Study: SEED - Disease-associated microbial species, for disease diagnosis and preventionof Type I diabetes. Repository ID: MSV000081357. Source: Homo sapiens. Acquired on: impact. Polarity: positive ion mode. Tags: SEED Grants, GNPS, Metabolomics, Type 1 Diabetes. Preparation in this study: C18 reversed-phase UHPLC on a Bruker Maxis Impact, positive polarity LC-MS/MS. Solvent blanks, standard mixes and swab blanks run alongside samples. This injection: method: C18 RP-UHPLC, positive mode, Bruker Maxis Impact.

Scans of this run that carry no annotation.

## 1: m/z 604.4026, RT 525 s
peaks <- data.frame(peak_mz = c(90.976, 337.105, 601.357, 601.400, 601.455, 601.902, 602.412, 602.880, 604.402),
  int = c(35, 40, 85, 179, 191, 97, 116, 47, 999))

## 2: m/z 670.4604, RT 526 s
peaks <- data.frame(peak_mz = c(117.092, 175.134, 313.205, 447.295, 505.341, 667.399, 667.457, 667.515, 667.890, 668.450, 668.524, 670.461),
  int = c(5, 8, 5, 6, 6, 11, 22, 28, 8, 16, 9, 999))

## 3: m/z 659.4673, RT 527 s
peaks <- data.frame(peak_mz = c(115.076, 117.090, 157.104, 175.134, 233.176, 305.161, 331.210, 337.103, 389.256, 447.296, 505.334, 561.364, 563.383, 621.411, 656.452, 656.512, 656.930, 657.491),
  int = c(70, 114, 68, 69, 52, 235, 80, 50, 119, 125, 95, 43, 75, 41, 137, 69, 87, 999))

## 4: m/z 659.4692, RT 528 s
peaks <- data.frame(peak_mz = c(117.092, 175.133, 233.179, 305.158, 313.202, 331.214, 371.241, 389.252, 447.296, 505.334, 563.376, 619.410, 621.419, 622.419, 656.450, 656.948, 657.492, 659.469),
  int = c(251, 106, 56, 281, 68, 63, 45, 164, 164, 168, 90, 74, 92, 52, 162, 80, 999, 344))

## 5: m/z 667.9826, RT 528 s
peaks <- data.frame(peak_mz = c(117.092, 175.135, 313.202, 331.213, 389.255, 447.295, 505.340, 506.349, 563.378, 621.422, 664.472, 665.495, 666.437),
  int = c(478, 521, 177, 245, 493, 598, 288, 218, 213, 181, 350, 999, 437))

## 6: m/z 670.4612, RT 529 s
peaks <- data.frame(peak_mz = c(117.091, 175.134, 233.179, 389.253, 407.205, 447.296, 505.335, 667.446, 667.511, 668.447, 668.524, 670.461),
  int = c(5, 5, 5, 8, 11, 6, 7, 8, 11, 7, 7, 999))

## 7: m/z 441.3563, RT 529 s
peaks <- data.frame(peak_mz = c(287.202, 333.105, 371.160, 389.170, 428.275, 439.353, 441.358),
  int = c(17, 18, 18, 18, 22, 33, 999))

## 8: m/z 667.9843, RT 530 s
peaks <- data.frame(peak_mz = c(117.091, 175.134, 186.126, 233.173, 313.199, 331.210, 371.246, 389.253, 407.206, 447.295, 505.337, 563.381, 621.436, 664.463, 664.930, 665.452, 665.494, 666.468),
  int = c(607, 373, 373, 304, 197, 279, 204, 601, 320, 563, 486, 540, 148, 302, 335, 683, 999, 337))

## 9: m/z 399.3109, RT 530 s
peaks <- data.frame(peak_mz = c(105.031, 163.076, 337.105, 396.461, 397.329, 399.312),
  int = c(38, 42, 75, 39, 331, 999))

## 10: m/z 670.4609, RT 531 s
peaks <- data.frame(peak_mz = c(389.257, 407.207, 447.296, 563.384, 621.418, 667.397, 667.455, 667.507, 668.464, 670.461),
  int = c(10, 19, 6, 6, 6, 8, 8, 12, 8, 999))

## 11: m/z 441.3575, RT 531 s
peaks <- data.frame(peak_mz = c(389.167, 425.341, 438.350, 439.356, 441.357),
  int = c(12, 19, 61, 42, 999))

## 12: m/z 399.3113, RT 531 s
peaks <- data.frame(peak_mz = c(95.088, 337.102, 397.283, 397.334, 399.311),
  int = c(31, 52, 35, 333, 999))
